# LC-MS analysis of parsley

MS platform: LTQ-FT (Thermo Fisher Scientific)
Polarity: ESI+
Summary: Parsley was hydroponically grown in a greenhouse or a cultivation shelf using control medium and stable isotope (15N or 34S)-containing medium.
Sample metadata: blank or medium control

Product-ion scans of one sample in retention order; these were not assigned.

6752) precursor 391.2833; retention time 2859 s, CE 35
mz | int
149.069 | 100
150.086 | 33
166.976 | 32
168.046 | 11
261.269 | 10
279.934 | 22
329.224 | 11
350.998 | 21
374.262 | 35
375.366 | 13

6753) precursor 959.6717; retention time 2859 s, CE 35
mz | int
875.599 | 42
898.124 | 26
913.394 | 26
916.915 | 49
918.509 | 98
923.308 | 100
928.722 | 34
941.672 | 80
944.770 | 22
951.295 | 40

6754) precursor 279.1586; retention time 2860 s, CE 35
mz | int
148.996 | 43
166.939 | 49
201.195 | 8
205.030 | 100
221.173 | 6
232.976 | 4
243.223 | 4
251.070 | 5
255.944 | 4
261.010 | 34

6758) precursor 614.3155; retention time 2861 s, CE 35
mz | int
463.838 | 38
470.241 | 46
567.891 | 100
568.893 | 78
572.977 | 50
578.198 | 60
592.022 | 34
595.420 | 41
596.093 | 99
597.119 | 61

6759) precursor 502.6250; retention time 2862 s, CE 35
mz | int
229.757 | 26
243.205 | 18
251.289 | 22
286.938 | 21
330.912 | 24
419.874 | 16
441.371 | 24
442.275 | 28
480.722 | 16
485.139 | 100

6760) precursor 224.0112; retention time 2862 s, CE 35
mz | int
152.032 | 6
153.077 | 7
182.909 | 100
205.213 | 4
206.071 | 6
207.154 | 16
208.113 | 6

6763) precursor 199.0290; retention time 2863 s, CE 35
mz | int
69.050 | 11
80.944 | 11
82.987 | 20
95.094 | 11
96.995 | 23
100.007 | 9
107.064 | 12
111.092 | 10
121.083 | 12
157.911 | 100

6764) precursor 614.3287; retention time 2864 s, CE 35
mz | int
405.266 | 12
428.255 | 11
514.464 | 12
536.307 | 10
540.244 | 21
567.804 | 19
568.846 | 9
572.819 | 29
596.041 | 100
596.805 | 46

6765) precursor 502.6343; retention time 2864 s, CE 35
mz | int
198.894 | 18
367.342 | 20
440.314 | 16
441.222 | 24
463.143 | 17
472.316 | 20
478.583 | 24
479.267 | 49
481.864 | 16
484.921 | 100

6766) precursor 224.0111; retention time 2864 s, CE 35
mz | int
153.069 | 6
182.887 | 100
200.915 | 6
207.158 | 17
207.989 | 10

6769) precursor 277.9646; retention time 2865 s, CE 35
mz | int
231.018 | 25
232.077 | 12
235.226 | 100
237.067 | 94
243.150 | 6
248.215 | 6
259.141 | 44
260.191 | 46
261.232 | 7
268.998 | 8

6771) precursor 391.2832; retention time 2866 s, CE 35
mz | int
148.957 | 100
150.018 | 59
166.941 | 48
168.003 | 43
279.205 | 16
280.103 | 27
348.108 | 18
364.165 | 17
374.348 | 21
375.155 | 17

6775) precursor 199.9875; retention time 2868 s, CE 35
mz | int
158.966 | 100

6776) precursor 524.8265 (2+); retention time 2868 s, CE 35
mz | int
177.048 | 50
221.108 | 58
242.964 | 100
264.844 | 55
371.285 | 45
472.368 | 52
502.899 | 60
515.499 | 81
696.336 | 75
767.408 | 45

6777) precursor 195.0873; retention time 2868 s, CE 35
mz | int
88.919 | 6
133.049 | 7
138.028 | 100
151.154 | 7
153.961 | 7
177.115 | 11

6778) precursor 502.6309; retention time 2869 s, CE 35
mz | int
279.026 | 10
405.869 | 11
440.842 | 9
443.142 | 20
454.547 | 23
457.042 | 17
461.784 | 18
479.655 | 34
484.553 | 100
485.401 | 38

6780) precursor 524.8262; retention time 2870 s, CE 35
mz | int
221.142 | 100
243.131 | 98
265.164 | 35
309.004 | 52
480.951 | 52
484.120 | 21
494.232 | 43
503.123 | 35
506.313 | 30
507.238 | 25

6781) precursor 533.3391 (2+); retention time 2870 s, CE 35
mz | int
229.440 | 13
251.505 | 23
265.099 | 13
273.548 | 30
295.571 | 34
480.824 | 22
502.700 | 16
516.155 | 100
696.385 | 16
740.572 | 14

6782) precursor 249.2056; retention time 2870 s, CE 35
mz | int
114.874 | 31
117.106 | 10
172.966 | 100
175.110 | 8
193.118 | 6
231.073 | 9

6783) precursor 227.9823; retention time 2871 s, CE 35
mz | int
186.885 | 100

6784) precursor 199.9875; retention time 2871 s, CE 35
mz | int
158.894 | 100

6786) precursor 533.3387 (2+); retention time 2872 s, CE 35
mz | int
221.038 | 9
229.545 | 9
251.540 | 19
273.584 | 24
295.527 | 10
317.661 | 15
502.878 | 25
516.266 | 100
652.448 | 9
828.563 | 13

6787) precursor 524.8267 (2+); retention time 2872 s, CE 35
mz | int
177.108 | 72
199.144 | 100
221.118 | 88
229.592 | 55
243.151 | 67
251.609 | 52
273.556 | 73
494.290 | 48
696.464 | 57
784.555 | 55

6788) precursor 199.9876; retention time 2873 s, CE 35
mz | int
158.874 | 100

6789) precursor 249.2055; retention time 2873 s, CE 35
mz | int
101.042 | 4
116.972 | 11
172.989 | 100
174.933 | 10
203.146 | 5
207.808 | 6
231.082 | 12

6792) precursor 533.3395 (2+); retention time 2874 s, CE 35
mz | int
221.064 | 11
251.534 | 20
273.556 | 15
295.575 | 13
317.372 | 10
480.784 | 22
502.838 | 14
515.606 | 11
516.292 | 100
828.561 | 11

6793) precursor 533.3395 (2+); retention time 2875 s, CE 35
mz | int
229.675 | 20
251.684 | 25
273.493 | 28
295.444 | 22
480.855 | 22
516.298 | 100
516.969 | 25
524.890 | 41
740.411 | 22
828.486 | 21

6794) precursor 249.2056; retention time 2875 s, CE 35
mz | int
101.075 | 5
114.932 | 30
116.966 | 16
173.039 | 100
174.939 | 12
193.068 | 4
230.995 | 16

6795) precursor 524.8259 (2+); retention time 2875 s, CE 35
mz | int
199.089 | 61
221.171 | 100
243.033 | 95
251.590 | 65
264.912 | 64
397.229 | 45
502.818 | 69
740.525 | 58
784.552 | 40
828.574 | 59

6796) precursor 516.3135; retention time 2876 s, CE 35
mz | int
154.969 | 18
177.070 | 75
198.974 | 24
221.171 | 100
243.061 | 14
265.130 | 25
309.262 | 13
463.113 | 15
490.039 | 13
498.336 | 21

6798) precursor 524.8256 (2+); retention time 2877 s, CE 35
mz | int
177.027 | 54
199.048 | 70
221.080 | 75
243.206 | 81
251.704 | 60
265.129 | 100
309.146 | 43
480.860 | 52
502.904 | 53
740.478 | 76

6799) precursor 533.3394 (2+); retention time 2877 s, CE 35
mz | int
229.500 | 15
251.511 | 14
273.755 | 18
295.693 | 23
472.068 | 12
502.784 | 13
516.342 | 100
524.805 | 44
740.573 | 12
828.527 | 11

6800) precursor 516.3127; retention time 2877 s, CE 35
mz | int
177.108 | 65
199.116 | 57
220.975 | 49
243.067 | 74
265.113 | 48
333.970 | 31
472.378 | 97
474.801 | 33
480.159 | 34
497.823 | 100

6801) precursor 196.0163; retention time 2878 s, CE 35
mz | int
89.011 | 4
133.173 | 7
138.018 | 100
139.132 | 14
151.901 | 6
154.863 | 78
178.094 | 10

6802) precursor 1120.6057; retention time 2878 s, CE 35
mz | int
990.236 | 56
1078.502 | 69
1094.466 | 100
1102.893 | 60

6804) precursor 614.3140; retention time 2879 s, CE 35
mz | int
509.767 | 34
542.217 | 18
567.599 | 28
570.882 | 100
572.606 | 45
578.416 | 36
596.622 | 62
597.229 | 20
604.664 | 57
606.878 | 46

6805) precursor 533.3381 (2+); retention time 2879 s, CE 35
mz | int
251.536 | 29
273.698 | 33
295.936 | 17
502.863 | 28
515.592 | 15
516.245 | 100
516.956 | 18
524.830 | 38
740.436 | 16
828.545 | 22

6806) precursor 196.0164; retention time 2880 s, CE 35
mz | int
137.974 | 100
139.061 | 19
152.007 | 8
154.896 | 83
177.214 | 6
178.229 | 6
184.216 | 16

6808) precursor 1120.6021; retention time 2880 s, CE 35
mz | int
778.212 | 20
990.311 | 74
1066.625 | 34
1081.510 | 55
1084.644 | 42
1093.898 | 100

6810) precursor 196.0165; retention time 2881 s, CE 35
mz | int
89.025 | 5
138.103 | 100
139.145 | 16
151.034 | 5
151.946 | 8
154.931 | 81
177.072 | 6
178.024 | 9
184.233 | 9

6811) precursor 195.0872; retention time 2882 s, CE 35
mz | int
88.972 | 11
133.013 | 9
138.009 | 100
151.139 | 5
153.962 | 6
163.129 | 5
174.224 | 5
177.146 | 13

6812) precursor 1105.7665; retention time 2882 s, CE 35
mz | int
865.577 | 100
1062.077 | 69
1069.210 | 76

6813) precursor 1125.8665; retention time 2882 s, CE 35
mz | int
1085.845 | 79
1087.825 | 25
1108.263 | 100

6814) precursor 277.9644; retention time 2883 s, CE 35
mz | int
180.204 | 7
231.149 | 7
235.247 | 83
236.920 | 100
249.180 | 5
254.993 | 15
259.265 | 23
260.215 | 22

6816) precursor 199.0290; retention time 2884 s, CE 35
mz | int
69.019 | 12
80.942 | 16
83.056 | 26
93.003 | 13
94.935 | 16
97.070 | 25
107.035 | 17
111.136 | 10
121.123 | 12
157.871 | 100

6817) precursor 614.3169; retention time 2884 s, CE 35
mz | int
282.174 | 59
473.516 | 51
486.075 | 49
524.590 | 100
551.122 | 54
572.687 | 85
575.801 | 73
595.474 | 82
596.821 | 80
598.633 | 44

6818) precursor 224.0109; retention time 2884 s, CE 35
mz | int
152.048 | 6
153.113 | 9
182.951 | 100
200.914 | 6
207.251 | 20
208.111 | 6

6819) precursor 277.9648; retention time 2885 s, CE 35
mz | int
163.080 | 5
221.111 | 7
231.089 | 9
235.201 | 64
236.865 | 100
242.922 | 5
250.061 | 5
254.826 | 5
259.160 | 16
260.221 | 33

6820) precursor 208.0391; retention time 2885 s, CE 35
mz | int
133.995 | 5
138.029 | 7
146.106 | 6
151.044 | 5
152.153 | 11
166.974 | 100
184.902 | 15
190.101 | 5

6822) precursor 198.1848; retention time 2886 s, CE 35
mz | int
68.990 | 46
81.035 | 57
82.989 | 100
94.938 | 49
97.066 | 83
107.058 | 57
111.046 | 40
121.104 | 45
156.935 | 73
180.137 | 39

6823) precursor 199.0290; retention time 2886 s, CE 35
mz | int
69.026 | 10
81.097 | 9
83.043 | 19
93.077 | 9
95.057 | 8
97.035 | 23
106.967 | 11
110.975 | 10
121.039 | 12
158.024 | 100

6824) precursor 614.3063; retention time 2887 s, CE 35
mz | int
461.651 | 100
471.794 | 44
486.308 | 31
493.508 | 43
495.367 | 54
509.620 | 52
554.678 | 31
571.856 | 81
596.016 | 50
602.302 | 85

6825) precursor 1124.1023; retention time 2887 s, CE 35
mz | int
971.256 | 71
989.923 | 42
992.096 | 100
993.461 | 91
995.636 | 17
1062.122 | 14
1079.155 | 65
1107.151 | 26

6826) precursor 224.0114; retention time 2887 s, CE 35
mz | int
152.062 | 8
153.126 | 10
182.927 | 100
200.840 | 5
205.091 | 8
207.064 | 27
208.070 | 9

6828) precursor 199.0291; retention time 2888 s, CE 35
mz | int
69.012 | 10
80.954 | 12
83.028 | 19
93.008 | 10
94.911 | 13
97.027 | 19
106.980 | 13
111.078 | 9
121.090 | 12
157.929 | 100

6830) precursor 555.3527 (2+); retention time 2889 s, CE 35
mz | int
221.106 | 11
229.708 | 11
251.541 | 17
295.728 | 21
317.536 | 10
494.277 | 11
524.806 | 20
536.829 | 11
538.257 | 100
828.734 | 13

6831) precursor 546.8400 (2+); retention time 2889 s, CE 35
mz | int
177.078 | 100
199.085 | 71
221.041 | 80
243.207 | 93
265.007 | 52
295.163 | 81
494.015 | 73
516.439 | 88
529.177 | 77
872.596 | 48

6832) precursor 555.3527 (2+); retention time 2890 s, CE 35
mz | int
229.561 | 10
243.104 | 11
251.498 | 19
273.579 | 16
295.701 | 14
502.839 | 8
524.956 | 18
538.348 | 100
546.814 | 16
784.681 | 13

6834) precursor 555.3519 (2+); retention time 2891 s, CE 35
mz | int
229.635 | 26
251.667 | 28
273.593 | 44
295.470 | 43
502.847 | 47
524.883 | 20
538.189 | 100
696.478 | 17
784.572 | 21
872.665 | 28

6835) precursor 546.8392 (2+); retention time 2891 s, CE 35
mz | int
199.159 | 56
221.080 | 56
243.087 | 100
494.017 | 58
529.228 | 43
696.411 | 41
723.418 | 39
740.337 | 42
828.447 | 70
872.531 | 39

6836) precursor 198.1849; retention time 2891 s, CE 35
mz | int
68.898 | 43
81.061 | 63
83.005 | 100
92.981 | 51
95.016 | 54
97.035 | 90
106.993 | 54
111.083 | 34
121.024 | 59
157.054 | 53

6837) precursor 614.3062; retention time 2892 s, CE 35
mz | int
242.924 | 24
357.306 | 21
468.989 | 20
567.523 | 28
568.574 | 20
569.843 | 66
572.591 | 47
585.903 | 62
595.949 | 100
612.697 | 23

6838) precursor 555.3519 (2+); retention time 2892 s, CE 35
mz | int
229.700 | 16
251.461 | 17
273.530 | 11
295.479 | 21
317.553 | 14
339.377 | 13
524.707 | 13
525.402 | 14
538.361 | 100
784.544 | 11

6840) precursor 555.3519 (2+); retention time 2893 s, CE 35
mz | int
229.544 | 22
251.569 | 17
273.560 | 20
295.412 | 12
317.603 | 22
502.755 | 16
524.767 | 16
538.227 | 100
740.566 | 18
784.600 | 16

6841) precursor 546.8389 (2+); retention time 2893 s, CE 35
mz | int
199.109 | 53
221.029 | 100
229.408 | 54
265.111 | 43
524.838 | 75
529.105 | 60
740.562 | 44
784.391 | 81
811.218 | 46
828.586 | 51

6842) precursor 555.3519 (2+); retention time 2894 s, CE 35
mz | int
229.449 | 17
251.614 | 19
273.595 | 33
295.538 | 25
317.557 | 19
503.099 | 29
524.917 | 22
538.186 | 100
538.908 | 47
546.800 | 18

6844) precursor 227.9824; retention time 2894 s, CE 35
mz | int
186.901 | 100

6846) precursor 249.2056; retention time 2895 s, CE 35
mz | int
100.941 | 5
115.099 | 25
116.950 | 15
173.022 | 100
174.934 | 9
193.110 | 5
207.941 | 4
231.107 | 16

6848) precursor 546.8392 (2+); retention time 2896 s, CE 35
mz | int
177.048 | 62
199.135 | 72
221.045 | 100
229.486 | 63
243.135 | 68
265.097 | 58
524.869 | 69
529.137 | 53
696.406 | 63
828.625 | 54

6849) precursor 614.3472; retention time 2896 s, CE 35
mz | int
398.844 | 12
457.144 | 12
547.652 | 28
555.591 | 16
567.937 | 15
572.480 | 13
585.946 | 34
595.993 | 100
596.873 | 20
598.894 | 20

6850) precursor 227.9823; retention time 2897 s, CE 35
mz | int
186.971 | 100

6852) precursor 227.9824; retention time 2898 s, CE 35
mz | int
186.856 | 100

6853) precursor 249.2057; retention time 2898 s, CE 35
mz | int
101.021 | 5
115.045 | 28
116.952 | 11
173.042 | 100
174.880 | 8
192.958 | 5
231.141 | 9

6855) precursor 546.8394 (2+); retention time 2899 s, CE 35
mz | int
221.119 | 86
229.600 | 100
243.020 | 53
265.138 | 81
353.299 | 60
494.427 | 64
529.035 | 53
696.241 | 53
740.352 | 59
828.440 | 91

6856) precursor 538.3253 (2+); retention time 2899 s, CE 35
mz | int
199.151 | 100
221.029 | 74
265.007 | 85
307.988 | 52
516.390 | 39
519.933 | 37
723.451 | 38
767.262 | 46
811.670 | 46
855.427 | 38

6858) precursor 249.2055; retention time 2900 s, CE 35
mz | int
100.957 | 8
117.097 | 9
172.949 | 100
174.933 | 7
203.156 | 6
220.854 | 5
231.126 | 7

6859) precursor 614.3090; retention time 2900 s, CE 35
mz | int
402.093 | 43
516.769 | 63
561.938 | 58
563.405 | 38
568.018 | 27
578.827 | 83
595.565 | 100
596.668 | 31
599.013 | 46
600.794 | 28

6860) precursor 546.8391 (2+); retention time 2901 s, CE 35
mz | int
177.042 | 55
199.136 | 60
220.984 | 84
243.170 | 44
265.223 | 100
273.427 | 45
309.239 | 58
494.254 | 67
516.871 | 50
529.119 | 63

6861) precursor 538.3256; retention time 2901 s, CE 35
mz | int
221.002 | 100
242.092 | 36
243.170 | 77
265.174 | 63
427.998 | 61
450.153 | 39
492.308 | 90
520.265 | 67
521.380 | 81
528.917 | 36

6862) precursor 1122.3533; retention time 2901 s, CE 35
mz | int
566.264 | 9
765.963 | 8
778.199 | 16
779.300 | 13
878.183 | 46
890.125 | 46
892.622 | 9
990.203 | 100
991.303 | 15
1024.792 | 6

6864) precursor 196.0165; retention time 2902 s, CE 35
mz | int
132.955 | 4
137.976 | 100
139.042 | 12
151.992 | 5
154.882 | 84
178.059 | 6
184.199 | 7

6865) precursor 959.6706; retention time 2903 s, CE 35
mz | int
815.705 | 32
817.045 | 100
850.555 | 8
904.643 | 8
906.357 | 60
926.841 | 33
939.230 | 47
940.090 | 91
940.919 | 56

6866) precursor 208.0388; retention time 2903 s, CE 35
mz | int
134.089 | 5
138.061 | 5
152.177 | 7
166.858 | 100
185.010 | 20

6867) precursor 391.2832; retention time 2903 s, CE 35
mz | int
121.038 | 7
148.974 | 100
150.045 | 27
166.979 | 18
168.024 | 24
205.253 | 12
280.078 | 25
348.112 | 9
374.220 | 30
375.039 | 9

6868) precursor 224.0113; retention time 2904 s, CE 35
mz | int
152.079 | 6
152.966 | 12
182.939 | 100
205.110 | 8
206.051 | 10
207.101 | 30
208.095 | 11

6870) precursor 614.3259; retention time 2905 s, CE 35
mz | int
465.871 | 48
484.145 | 31
485.177 | 25
549.501 | 29
567.652 | 24
573.607 | 35
584.460 | 54
586.096 | 57
596.411 | 100
606.703 | 33

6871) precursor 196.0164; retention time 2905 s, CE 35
mz | int
137.981 | 100
139.073 | 16
152.006 | 6
154.878 | 60
178.103 | 8
184.181 | 8

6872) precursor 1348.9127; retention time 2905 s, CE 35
mz | int
1276.372 | 63
1319.644 | 100

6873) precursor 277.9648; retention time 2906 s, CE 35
mz | int
159.052 | 4
177.180 | 9
186.082 | 4
231.161 | 15
235.120 | 100
237.035 | 65
250.310 | 4
259.143 | 16
260.235 | 50

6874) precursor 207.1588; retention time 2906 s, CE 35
mz | int
89.020 | 26
100.878 | 4
106.952 | 5
133.074 | 55
145.011 | 23
151.018 | 100
165.973 | 13
189.150 | 10

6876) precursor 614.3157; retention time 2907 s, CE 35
mz | int
434.407 | 25
436.048 | 74
567.743 | 100
569.978 | 25
577.746 | 33
582.977 | 23
590.671 | 35
595.644 | 28
596.363 | 32
603.326 | 96

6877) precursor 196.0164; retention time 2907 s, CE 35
mz | int
89.051 | 6
133.066 | 5
138.002 | 100
138.942 | 17
151.121 | 6
152.008 | 10
154.969 | 83
168.090 | 6
177.151 | 7
178.189 | 6

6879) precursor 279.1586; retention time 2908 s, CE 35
mz | int
149.063 | 38
166.954 | 30
201.113 | 7
204.758 | 100
221.166 | 7
235.123 | 6
237.273 | 8
237.996 | 15
258.094 | 8
261.036 | 25

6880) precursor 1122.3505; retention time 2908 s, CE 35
mz | int
654.374 | 6
778.207 | 11
790.312 | 7
878.058 | 54
879.130 | 10
890.102 | 33
890.869 | 7
970.295 | 13
990.088 | 100
991.234 | 36

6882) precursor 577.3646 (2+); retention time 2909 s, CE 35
mz | int
251.498 | 15
273.468 | 24
317.576 | 21
524.891 | 22
546.831 | 29
558.793 | 13
560.192 | 100
740.510 | 10
828.578 | 26
960.577 | 12

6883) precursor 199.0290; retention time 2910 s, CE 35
mz | int
69.074 | 9
81.054 | 10
83.026 | 18
92.945 | 9
95.019 | 12
96.973 | 20
106.981 | 12
111.055 | 10
121.012 | 12
157.966 | 100

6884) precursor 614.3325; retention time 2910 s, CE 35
mz | int
286.817 | 23
432.103 | 16
453.854 | 92
479.216 | 26
504.432 | 15
511.310 | 21
575.830 | 26
585.107 | 58
594.651 | 100
596.200 | 59

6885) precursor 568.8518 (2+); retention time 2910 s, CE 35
mz | int
177.111 | 72
221.108 | 62
243.113 | 65
273.601 | 59
550.180 | 44
551.167 | 100
590.487 | 41
740.624 | 72
784.747 | 60
828.638 | 66

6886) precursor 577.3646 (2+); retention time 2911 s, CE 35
mz | int
229.611 | 18
251.397 | 26
265.086 | 18
273.526 | 22
524.837 | 17
546.777 | 29
559.879 | 34
560.533 | 100
784.398 | 18
960.722 | 17

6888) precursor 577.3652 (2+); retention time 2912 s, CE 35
mz | int
221.058 | 15
229.624 | 14
251.605 | 12
273.456 | 24
524.840 | 12
546.894 | 17
560.183 | 100
740.617 | 12
872.591 | 19
916.675 | 12

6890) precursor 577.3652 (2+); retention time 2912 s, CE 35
mz | int
220.977 | 25
229.487 | 31
251.432 | 38
273.671 | 44
317.613 | 26
524.811 | 26
547.462 | 28
560.146 | 100
560.893 | 62
784.452 | 21

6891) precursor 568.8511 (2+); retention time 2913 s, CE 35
mz | int
177.078 | 88
229.595 | 70
243.203 | 79
251.431 | 92
265.091 | 61
353.125 | 72
550.154 | 60
740.544 | 59
784.498 | 100
872.583 | 59

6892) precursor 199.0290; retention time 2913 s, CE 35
mz | int
69.024 | 11
80.927 | 15
83.090 | 25
92.986 | 10
95.014 | 11
96.985 | 18
106.985 | 16
111.039 | 9
121.007 | 13
157.859 | 100

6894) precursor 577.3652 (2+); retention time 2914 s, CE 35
mz | int
221.164 | 17
229.672 | 29
251.647 | 30
273.663 | 20
295.486 | 23
524.917 | 25
546.989 | 26
560.147 | 100
560.826 | 43
784.552 | 16

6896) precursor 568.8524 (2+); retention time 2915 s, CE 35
mz | int
207.563 | 35
221.006 | 100
265.139 | 35
273.479 | 34
309.099 | 28
551.400 | 54
784.569 | 34
828.500 | 37
872.492 | 34
916.524 | 38

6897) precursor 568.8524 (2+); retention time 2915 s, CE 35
mz | int
177.076 | 41
199.069 | 61
220.963 | 100
229.623 | 43
243.150 | 57
273.539 | 49
309.315 | 46
353.288 | 46
872.470 | 41
916.484 | 54

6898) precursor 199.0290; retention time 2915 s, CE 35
mz | int
69.056 | 12
81.001 | 8
82.929 | 18
92.986 | 9
95.109 | 10
97.115 | 20
107.085 | 9
111.076 | 8
121.037 | 11
157.916 | 100

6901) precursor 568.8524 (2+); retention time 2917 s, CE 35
mz | int
177.051 | 51
199.157 | 59
221.031 | 100
243.173 | 50
273.563 | 96
546.990 | 69
740.483 | 61
784.562 | 58
828.625 | 57
872.629 | 54

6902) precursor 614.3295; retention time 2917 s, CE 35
mz | int
459.128 | 35
546.493 | 34
554.742 | 39
567.810 | 87
569.585 | 30
582.777 | 26
590.476 | 36
595.536 | 100
596.519 | 30
599.945 | 56

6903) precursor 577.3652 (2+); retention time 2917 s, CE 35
mz | int
229.631 | 29
251.578 | 33
273.471 | 33
295.491 | 26
449.571 | 17
524.883 | 25
546.936 | 17
560.432 | 100
568.892 | 44
828.564 | 19

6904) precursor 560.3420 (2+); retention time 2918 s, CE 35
mz | int
221.055 | 89
239.249 | 49
516.236 | 74
538.223 | 100
542.012 | 53
542.952 | 48
573.547 | 72
767.569 | 52
811.388 | 96
855.486 | 53

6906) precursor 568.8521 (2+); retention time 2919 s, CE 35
mz | int
176.943 | 54
221.190 | 100
229.899 | 64
243.063 | 84
265.081 | 81
516.041 | 64
546.588 | 57
547.298 | 56
784.552 | 68
872.538 | 54

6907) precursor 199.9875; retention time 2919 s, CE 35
mz | int
158.848 | 100

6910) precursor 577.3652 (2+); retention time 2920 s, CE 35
mz | int
220.908 | 28
229.530 | 17
251.545 | 26
273.842 | 31
296.161 | 17
317.430 | 27
546.796 | 22
560.409 | 100
561.379 | 31
568.813 | 33

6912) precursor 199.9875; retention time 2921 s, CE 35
mz | int
158.935 | 100

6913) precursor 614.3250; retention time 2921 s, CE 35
mz | int
450.220 | 19
551.414 | 26
553.781 | 17
556.759 | 20
567.892 | 21
568.594 | 26
575.913 | 22
587.013 | 15
595.929 | 100
597.334 | 31

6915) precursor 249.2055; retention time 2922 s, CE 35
mz | int
114.974 | 33
116.976 | 10
173.035 | 100
174.927 | 6
231.017 | 14

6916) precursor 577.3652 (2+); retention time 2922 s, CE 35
mz | int
220.836 | 16
251.550 | 22
273.600 | 18
295.632 | 13
547.205 | 11
560.287 | 100
561.029 | 58
568.769 | 24
740.533 | 12
784.476 | 11
